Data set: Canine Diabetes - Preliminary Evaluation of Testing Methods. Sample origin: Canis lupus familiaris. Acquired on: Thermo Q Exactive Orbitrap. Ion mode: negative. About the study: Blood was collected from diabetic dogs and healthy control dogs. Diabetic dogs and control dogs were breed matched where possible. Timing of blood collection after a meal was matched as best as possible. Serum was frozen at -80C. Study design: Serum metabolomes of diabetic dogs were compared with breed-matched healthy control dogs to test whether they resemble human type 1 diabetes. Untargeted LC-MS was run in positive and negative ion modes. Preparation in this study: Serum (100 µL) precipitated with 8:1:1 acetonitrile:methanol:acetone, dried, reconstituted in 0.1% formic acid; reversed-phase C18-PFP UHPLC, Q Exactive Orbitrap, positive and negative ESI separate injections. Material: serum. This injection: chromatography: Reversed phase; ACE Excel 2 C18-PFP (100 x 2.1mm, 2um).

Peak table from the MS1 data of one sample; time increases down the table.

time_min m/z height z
7.46 221.0930 1.3e5 1
7.47 204.0300 5.4e5 1
7.47 199.0612 3.0e5 1
7.47 299.0706 2.3e5 1
7.47 385.0904 2.3e5 1
7.47 293.0279 1.3e5 -
7.47 363.1084 1.1e5 -
7.47 306.9255 1.0e5 -
7.47 377.0311 1.0e5 1
7.47 239.0093 3.1e5 -
7.47 311.0085 3.0e5 1
7.47 317.0254 1.7e5 1
7.47 135.0445 1.2e5 -
7.47 163.0404 1.2e5 -
7.47 241.0061 8.9e4 -
7.48 230.1032 9.2e4 -
7.48 175.9594 1.4e5 -
7.48 167.0385 1.1e5 -
7.49 202.1084 1.3e5 -
7.49 368.0985 1.0e5 1
7.49 96.9598 1.1e5 -
7.49 319.0968 9.1e4 1
7.50 164.9273 4.8e5 -
7.50 190.9284 4.1e5 -
7.50 146.9386 2.9e5 -
7.50 166.9243 1.7e5 -
7.50 158.9786 1.5e5 -
7.51 152.9785 2.1e5 -
7.52 89.0240 2.5e5 -
7.52 174.0923 3.8e5 1
7.52 274.0251 9.2e4 1
7.52 284.0539 5.7e5 1
7.52 411.1269 2.3e5 1
7.52 242.0496 2.3e5 1
7.52 346.0244 1.5e5 1
7.52 218.0823 1.3e5 -
7.52 352.0671 1.1e5 1
7.53 252.9787 9.9e4 -
7.53 208.0615 4.0e5 1
7.53 145.0508 2.3e5 -
7.54 234.9739 6.6e5 1
7.54 248.9603 1.2e5 -
7.54 391.1299 1.0e5 1
7.55 180.9732 3.9e5 -
7.55 164.9570 1.1e5 -
7.55 242.9433 4.1e5 -
7.55 327.1084 1.2e5 1
7.56 162.8392 7.1e5 -
7.56 172.0405 4.3e5 -
7.56 157.0506 3.6e5 1
7.56 297.9130 2.4e5 1
7.56 170.8710 1.0e5 -
7.56 130.0662 1.9e5 -
7.56 241.0353 1.8e5 -
7.56 173.0488 1.7e5 -
7.56 242.0428 1.4e5 1
7.56 301.9982 1.2e5 -
7.58 144.0456 1.7e5 -
7.58 290.0682 1.3e5 -
7.59 199.0589 9.5e4 -
7.59 224.0541 1.1e5 -
7.59 292.0415 1.1e5 -
7.59 335.1225 9.8e4 -
7.60 295.0910 2.2e5 1
7.61 188.0929 6.5e5 1
7.61 170.0823 5.1e5 1
7.61 248.0962 2.7e5 -
7.61 245.1029 1.7e5 -
7.61 299.0776 1.4e5 -
7.61 313.0697 2.5e5 1
7.61 256.0286 1.6e5 -
7.61 274.0889 5.6e5 1
7.61 145.0507 2.3e5 -
7.61 291.0543 1.2e5 -
7.61 262.0717 9.5e4 -
7.61 259.1086 9.1e4 -
7.62 432.1731 5.9e5 1
7.62 348.1300 3.7e5 -
7.62 278.1061 2.6e5 -
7.62 174.9871 1.9e5 -
7.62 494.1439 1.5e5 1
7.62 304.1185 1.1e5 -
7.62 225.0639 1.1e5 -
7.62 875.2818 1.1e5 1
7.62 293.1135 1.0e5 -
7.62 94.9805 9.8e4 -
7.62 252.1066 9.6e4 -
7.62 116.0503 5.1e5 -
7.62 132.9951 2.7e5 -
7.62 173.9949 2.5e5 1
7.62 665.1821 1.9e5 -
7.62 89.9910 1.7e5 -
7.62 74.0238 1.5e5 -
7.62 217.0618 1.1e5 -
7.62 142.0661 1.0e5 -
7.62 159.0930 1.0e5 -
7.62 291.0183 9.7e4 -
7.62 161.0458 9.5e4 -
7.62 247.0714 9.4e4 -
7.62 239.0592 7.1e5 1
7.62 116.9829 5.5e5 -
7.62 96.9693 4.9e5 -
7.62 497.1415 3.2e5 1
7.62 293.1511 1.3e5 -
7.62 652.2285 8.9e4 1
7.63 165.0192 4.7e5 -
7.63 649.2092 3.8e5 1
7.63 655.2255 2.0e5 1
7.63 201.0671 1.4e5 -
7.63 279.0985 1.2e5 -
7.63 162.9824 1.1e5 -
7.63 106.0409 3.3e5 1
7.63 125.0357 2.3e5 -
7.63 109.0406 2.2e5 -
7.63 122.0361 2.1e5 -
7.63 219.0778 1.8e5 -
7.63 188.9866 1.6e5 -
7.63 301.0595 1.5e5 -
7.63 74.0239 1.4e5 -
7.63 140.0466 1.1e5 -
7.63 134.0361 1.0e5 -
7.63 148.0517 9.0e4 -
7.63 200.9654 7.0e5 1
7.63 261.0410 5.8e5 1
7.63 133.0143 4.1e5 -
7.63 220.9395 3.9e5 -
7.63 303.0295 2.2e5 -
7.63 187.0613 1.4e5 -
7.63 216.9814 1.1e5 -
7.63 118.9986 1.0e5 -
7.63 507.0974 9.4e4 1
7.63 117.0193 8.9e4 -
7.64 284.1249 1.8e5 -
7.64 347.1100 1.4e5 -
7.64 323.0415 1.1e5 -
7.64 175.0249 1.6e5 -
7.64 113.0243 1.1e5 -
7.64 339.0573 3.4e5 -
7.64 323.0117 9.8e4 -
7.65 173.0930 4.2e5 1
7.65 130.0873 3.8e5 1
7.65 136.0402 1.6e5 -
7.65 275.0233 1.5e5 -
7.65 380.0596 1.1e5 -
7.65 258.0982 2.2e5 1
7.65 97.0041 1.3e5 -
7.65 349.0125 1.2e5 1
7.65 202.0720 1.2e5 -
7.65 284.0233 1.1e5 -
7.65 158.0606 1.4e5 -
7.65 401.0276 1.1e5 1
7.66 372.0934 7.4e5 1
7.67 173.0821 9.2e4 -
7.67 261.0072 2.0e5 1
7.68 269.0666 3.1e5 1
7.68 172.0405 7.2e5 1
7.68 190.0509 5.3e5 1
7.68 317.9930 2.8e5 1
7.68 245.9938 2.3e5 -
7.68 226.0276 2.3e5 1
7.68 324.0101 1.4e5 1
7.68 216.0302 1.3e5 -
7.68 399.0596 1.0e5 -
7.70 259.1084 3.2e5 1
7.70 223.1086 2.1e5 1
7.71 127.0402 1.1e5 -
7.71 138.0560 2.8e5 1
7.71 184.0615 1.4e5 -
7.71 182.0459 1.4e5 -
7.73 233.0960 9.7e4 1
7.74 249.0879 5.7e5 1
7.74 172.0980 4.3e5 1
7.74 231.9920 1.7e5 1
7.74 222.0804 9.0e4 -
7.75 314.0680 2.2e5 1
7.75 146.9611 2.2e5 -
7.75 293.1142 6.1e5 1
7.75 212.0022 4.5e5 1
7.76 303.0620 9.0e4 1
7.76 313.0863 9.5e4 1
7.77 304.0858 1.9e5 1
7.78 127.0401 1.2e5 -
7.78 79.9564 9.0e4 -
7.79 350.1276 8.8e4 1
7.79 92.0250 1.3e5 -
7.79 200.9861 2.9e5 1
7.79 84.0086 1.7e5 -
7.80 79.9565 1.6e5 -
7.81 235.0256 7.5e5 1
7.81 296.9960 2.3e5 1
7.81 270.0076 1.8e5 1
7.81 212.0717 1.6e5 1
7.81 224.9968 1.6e5 -
7.81 218.9458 1.4e5 -
7.81 303.0131 1.2e5 -
7.81 259.9690 9.4e4 -
7.81 231.0331 3.2e5 1
7.81 278.1144 1.9e5 1
7.81 244.0283 1.2e5 1
7.82 222.0770 7.3e5 1
7.82 173.0930 4.3e5 1
7.82 130.0873 4.3e5 1
7.82 371.0980 2.0e5 1
7.83 202.0721 2.5e5 1
7.83 211.0611 4.7e5 1
7.85 241.1193 9.6e4 -
7.86 199.0588 1.4e5 -
7.87 261.0072 3.8e5 1
7.87 234.9739 3.7e5 1
7.88 248.0960 4.0e5 1
7.88 170.0822 9.1e4 -
7.89 183.0661 1.7e5 1
7.89 301.1187 8.9e4 1
7.90 304.0859 2.4e5 1
7.90 256.0286 1.1e5 1
7.92 274.0332 1.2e5 1
7.92 341.0875 1.0e5 1
7.93 243.1712 2.1e5 1
7.94 178.0508 4.7e5 -
7.94 201.1132 8.8e4 1
7.94 261.0072 7.2e5 1
7.95 263.1035 7.4e5 1
7.96 245.0123 3.3e5 1
7.97 248.0960 1.5e5 -
7.98 303.0808 4.4e5 -
7.98 304.0857 3.6e5 1
7.98 162.0231 2.5e5 1
7.98 230.9965 1.2e5 1
7.98 157.0506 1.2e5 -
7.98 290.0137 1.1e5 1
7.98 349.0865 1.0e5 1
7.99 261.0878 5.9e5 1
7.99 153.0556 1.8e5 -
7.99 399.1657 1.2e5 1
7.99 199.0587 6.5e5 1
7.99 160.8421 5.0e5 1
7.99 377.1461 3.0e5 1
7.99 421.1364 2.4e5 1
7.99 261.0289 1.8e5 1
7.99 189.0299 1.5e5 1
7.99 376.1383 1.5e5 -
7.99 319.0755 1.4e5 1
7.99 178.0179 1.3e5 -
7.99 267.0460 9.6e4 -
8.00 435.1406 1.0e5 1
8.00 302.0702 2.7e5 -
8.00 164.8361 1.6e5 -
8.00 227.1288 1.4e5 1
8.00 401.1814 1.3e5 1
8.00 303.0180 1.0e5 1
8.01 224.0022 1.3e5 1
8.01 218.9967 2.2e5 -
8.02 187.0069 4.9e5 1
8.02 241.1081 2.9e5 1
8.02 297.0613 9.6e4 1
8.03 273.0914 4.6e5 1
8.03 297.0049 2.5e5 1
8.04 226.0873 4.8e5 1
8.04 130.0873 1.7e5 -
8.05 240.0853 4.6e5 1
8.05 302.0555 1.2e5 1
8.05 202.0543 1.2e5 1
8.05 230.0563 1.0e5 -
8.05 308.0733 9.1e4 -
8.05 243.0803 8.9e4 1
8.06 317.0335 1.2e5 -
8.06 241.1195 1.3e5 1
8.07 89.0240 3.0e5 1
8.07 239.9971 9.1e4 -
8.07 304.0859 7.2e5 1
8.08 348.1120 1.7e5 1
8.09 243.1711 9.4e4 1
8.09 230.9967 2.2e5 1
8.10 226.0696 2.4e5 1
8.10 164.9570 1.2e5 -
8.11 218.1012 7.3e5 1
8.11 203.0019 6.2e5 1
8.11 306.1015 5.4e5 1
8.11 431.1723 3.6e5 1
8.11 345.0403 3.1e5 1
8.11 251.0591 2.8e5 1
8.11 351.0569 2.1e5 1
8.11 261.0878 2.0e5 1
8.11 286.0889 1.1e5 1
8.11 361.0128 1.0e5 1
8.11 273.0410 9.2e4 1
8.11 413.0278 8.8e4 1
8.11 240.9846 2.7e5 1
8.11 333.0284 1.9e5 1
8.11 171.0663 1.3e5 -
8.11 127.0765 1.2e5 -
8.11 143.0713 1.2e5 -
8.12 291.0179 1.2e5 -
8.12 460.2454 9.3e4 1
8.12 254.0524 3.1e5 1
8.12 290.1608 1.4e5 1
8.12 188.0928 1.1e5 -
8.12 144.1030 1.1e5 -
8.12 101.0605 1.3e5 -
8.13 129.9758 9.2e4 -
8.13 153.0193 3.3e5 1
8.13 440.2512 1.7e5 1
8.15 242.9966 6.9e5 1
8.15 135.0451 3.0e5 -
8.16 201.1131 5.7e5 1
8.16 292.1220 3.6e5 1
8.16 75.0264 1.3e5 -
8.16 281.0599 2.9e5 1
8.16 747.3679 1.2e5 1
8.17 427.2335 1.7e5 1
8.17 299.0180 1.5e5 1
8.17 179.0384 1.1e5 -
8.18 293.0012 3.2e5 1
8.18 221.0018 3.1e5 1
8.18 75.0266 2.9e5 -
8.18 248.0207 1.2e5 -
8.18 349.0758 1.1e5 1
8.18 745.8420 4.5e5 2
8.18 277.0021 1.7e5 1
8.18 196.0614 9.7e4 1
8.19 185.0276 2.7e5 1
8.19 175.9594 1.6e5 -
8.19 297.0613 1.1e5 1
8.19 331.9902 1.1e5 -
8.19 263.1134 9.1e4 -
8.20 215.0921 9.8e4 -
8.21 232.0436 3.0e5 1
8.22 260.0596 2.4e5 1
8.22 258.9915 9.6e4 1
8.22 242.0127 1.8e5 1
8.23 186.1133 6.9e5 1
8.23 370.0429 1.5e5 1
8.23 257.0753 1.2e5 1
8.23 79.9565 1.1e5 -
8.23 318.0284 9.5e4 -
8.23 345.2028 6.9e5 1
8.23 302.0556 6.8e5 1
8.23 230.0562 5.2e5 1
8.23 367.1846 4.3e5 1
8.23 208.0745 4.0e5 1
8.23 308.0726 3.4e5 1
8.23 297.9702 1.5e5 -
8.23 457.2078 1.2e5 1
8.23 270.0745 9.7e4 -
8.23 407.0891 2.1e5 1
8.24 232.1169 1.8e5 1
8.24 269.9609 1.5e5 1
8.25 79.9566 1.5e5 -
8.25 279.9894 6.1e5 1
8.25 145.0870 2.3e5 1
8.25 341.9599 1.4e5 1
8.25 261.1239 1.1e5 -
8.25 347.9769 1.1e5 1
8.25 306.1015 3.7e5 1
8.26 162.8391 7.5e5 -
8.26 158.0822 2.7e5 1
8.27 164.8361 2.4e5 -
8.27 170.8709 1.2e5 -
8.27 74.0238 2.0e5 -
8.27 228.0432 1.8e5 1
8.27 328.0411 1.2e5 1
8.27 322.0242 2.3e5 1
8.27 250.0251 1.9e5 1
8.28 292.1223 4.3e5 1
8.28 371.1344 1.3e5 1
8.29 250.0719 3.4e5 1
8.29 190.0543 1.4e5 1
8.30 180.9731 4.5e5 -
8.30 180.8995 9.1e4 -
8.31 164.9272 5.4e5 1
8.31 158.9786 1.7e5 1
8.32 171.0663 1.3e5 1
8.32 332.1251 1.3e5 1
8.32 310.9308 9.9e4 -
8.32 242.9433 5.4e5 -
8.32 151.0400 1.2e5 -
8.32 263.0229 1.2e5 1
8.32 232.9145 9.3e4 -
8.32 185.0278 8.9e4 1
8.32 92.0250 1.3e5 -
8.33 288.0989 5.3e5 1
8.33 247.1185 2.1e5 1
8.33 248.9602 1.4e5 -
8.34 325.0895 5.0e5 1
8.34 202.1084 2.7e5 1
8.35 359.1346 1.3e5 1
8.35 304.9138 1.3e5 -
8.35 213.9638 1.2e5 -
8.37 308.1172 6.4e5 1
8.38 129.9757 1.1e5 -
8.39 102.9566 4.7e5 -
8.39 543.2807 3.3e5 1
8.39 166.9243 1.8e5 -
8.39 104.9537 1.7e5 -
8.40 373.1138 1.5e5 1
8.40 119.9470 9.4e4 -
8.41 236.0926 1.7e5 1
8.41 203.0827 6.3e5 -
8.41 271.0699 1.0e5 -
8.41 283.0390 9.2e4 1
